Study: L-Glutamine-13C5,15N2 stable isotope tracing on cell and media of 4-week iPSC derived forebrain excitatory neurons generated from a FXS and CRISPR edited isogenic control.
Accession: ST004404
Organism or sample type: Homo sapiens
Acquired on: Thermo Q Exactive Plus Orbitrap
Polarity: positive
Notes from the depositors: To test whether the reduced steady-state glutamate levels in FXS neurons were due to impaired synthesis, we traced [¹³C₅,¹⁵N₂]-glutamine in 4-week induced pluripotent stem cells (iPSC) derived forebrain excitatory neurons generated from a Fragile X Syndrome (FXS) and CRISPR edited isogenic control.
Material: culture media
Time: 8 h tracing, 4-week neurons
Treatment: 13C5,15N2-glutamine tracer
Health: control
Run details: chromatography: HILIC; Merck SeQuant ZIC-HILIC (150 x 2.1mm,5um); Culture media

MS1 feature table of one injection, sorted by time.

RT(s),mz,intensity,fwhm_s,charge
903,117.139,3.9e4,28,-
905,160.116,4.4e4,39,-
905,236.899,3.9e4,15,-
905,125.060,2.6e4,10,-
906,178.036,5.8e4,153,-
906,173.117,4.3e4,54,-
906,72.083,3.5e4,10,-
907,313.176,4.2e4,42,-
907,175.090,3.3e4,15,-
907,214.180,3.1e4,9,-
907,310.216,3.0e4,10,-
909,82.014,7.1e4,211,-
909,195.975,5.0e4,134,-
909,250.892,4.5e4,22,-
909,160.901,3.5e4,9,-
910,197.017,7.5e4,99,-
910,226.180,4.4e4,63,-
910,147.068,3.6e4,16,-
910,256.983,3.5e4,16,-
910,212.033,3.0e4,10,-
912,167.093,5.0e4,22,-
912,179.990,4.9e4,15,-
912,144.077,4.5e4,35,-
912,180.138,4.3e4,55,-
912,240.143,4.0e4,44,-
912,173.092,3.6e4,20,-
912,213.149,3.5e4,20,-
912,218.949,3.4e4,9,-
912,273.960,3.2e4,9,-
913,140.021,4.0e4,36,-
913,147.065,3.0e4,12,-
915,115.070,4.3e4,19,-
915,139.075,3.7e4,12,-
915,377.926,3.6e4,17,-
915,171.157,3.4e4,35,-
915,171.077,3.3e4,32,-
916,115.076,4.4e4,38,-
916,251.200,4.0e4,28,-
916,200.165,3.8e4,31,-
916,136.112,3.7e4,26,-
